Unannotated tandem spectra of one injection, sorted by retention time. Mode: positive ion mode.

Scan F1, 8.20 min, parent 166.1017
166.0987 [0.89]; 151.0102 [0.04]; 126.1267 [0.04]; 125.0866 [0.05]; 125.0736 [0.04]; 124.0882 [1.00]; 123.0949 [0.08]; 121.0750 [0.03];
108.0486 [0.04]; 107.0620 [0.03]; 85.0376 [0.04]; 84.0459 [0.04]; 82.0267 [0.03]; 80.9506 [0.05]

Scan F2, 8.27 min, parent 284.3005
284.2989 [1.00]; 282.2818 [0.05]; 244.1599 [0.05]; 244.0422 [0.06]; 243.1386 [0.07]; 239.9626 [0.05]; 234.8972 [0.05]; 224.1461 [0.08];
216.9245 [0.09]; 203.1407 [0.05]; 177.1185 [0.07]; 168.0449 [0.08]; 149.1410 [0.06]; 80.9487 [0.06]

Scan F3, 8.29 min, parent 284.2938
242.0518 [0.69]; 241.1251 [0.54]; 240.1123 [0.57]; 237.9960 [0.54]; 225.0803 [0.57]; 209.1898 [0.63]; 200.9174 [0.57]; 199.1711 [0.74];
196.1795 [1.00]; 170.0373 [0.66]; 139.1195 [0.69]; 134.0903 [0.91]; 90.9801 [0.89]; 82.9412 [0.69]

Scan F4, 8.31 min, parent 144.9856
144.9838 [0.26]; 131.9650 [0.10]; 123.9661 [0.05]; 121.9680 [1.00]; 121.9289 [0.03]; 104.0472 [0.08]; 103.0486 [0.02]; 87.0216 [0.02];
85.0379 [0.03]

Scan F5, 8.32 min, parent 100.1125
100.1141 [1.00]; 97.0132 [0.48]; 96.9843 [0.27]; 83.0814 [0.23]

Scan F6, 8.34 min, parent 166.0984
166.1004 [1.00]; 150.0680 [0.03]; 149.0717 [0.03]; 148.0904 [0.12]; 139.0473 [0.03]; 128.0832 [0.03]; 127.9387 [0.03]; 125.0873 [0.06];
125.0581 [0.03]; 124.0889 [0.65]; 121.0544 [0.03]; 107.0642 [0.02]; 84.0640 [0.02]

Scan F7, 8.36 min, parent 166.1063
149.0704 [0.05]; 148.0886 [0.16]; 125.0879 [0.12]; 124.0896 [1.00]; 124.0213 [0.04]; 123.0716 [0.03]; 121.0770 [0.03]; 107.0619 [0.02];
84.0479 [0.05]; 81.0467 [0.02]

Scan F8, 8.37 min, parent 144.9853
144.9844 [0.30]; 133.9640 [0.02]; 131.9636 [0.02]; 129.0262 [0.03]; 122.9777 [0.05]; 121.9678 [1.00]; 118.9714 [0.02]; 104.0483 [0.14];
85.0409 [0.04]

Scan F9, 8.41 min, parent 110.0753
110.0727 [1.00]; 106.0167 [0.58]; 97.0354 [0.05]; 97.0110 [0.24]; 88.0071 [0.18]

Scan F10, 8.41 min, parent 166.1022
166.1006 [1.00]; 151.0139 [0.03]; 150.0705 [0.05]; 149.0925 [0.03]; 148.0883 [0.10]; 126.0940 [0.03]; 125.0886 [0.04]; 125.0742 [0.04];
124.0888 [0.67]; 123.0941 [0.02]; 112.0510 [0.02]; 109.0687 [0.03]; 84.0470 [0.03]; 83.0604 [0.02]

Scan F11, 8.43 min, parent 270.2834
270.2827 [1.00]; 254.1432 [0.06]; 231.1344 [0.20]; 230.1435 [0.29]; 229.8217 [0.06]; 199.0934 [0.07]; 186.8759 [0.09]; 175.1201 [0.05];
165.0929 [0.06]; 148.0863 [0.09]; 141.0966 [0.07]; 113.0993 [0.09]; 80.0259 [0.06]

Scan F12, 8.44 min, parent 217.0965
215.1219 [0.40]; 201.1161 [0.51]; 190.1193 [0.67]; 189.0156 [0.42]; 164.0862 [0.51]; 163.1296 [0.44]; 163.0873 [0.46]; 139.0810 [0.58];
134.0642 [1.00]; 133.9260 [0.58]; 90.9771 [0.37]; 80.9495 [0.63]

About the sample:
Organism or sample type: Homo sapiens
Mass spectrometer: impact
This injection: time: day 12; clinical group: healthy; method: C18 reverse phase, ESI positive, Maxis Impact HD; extract: ethanol-water (9:1); material: feces
Project: Malawi Legume Study
Repository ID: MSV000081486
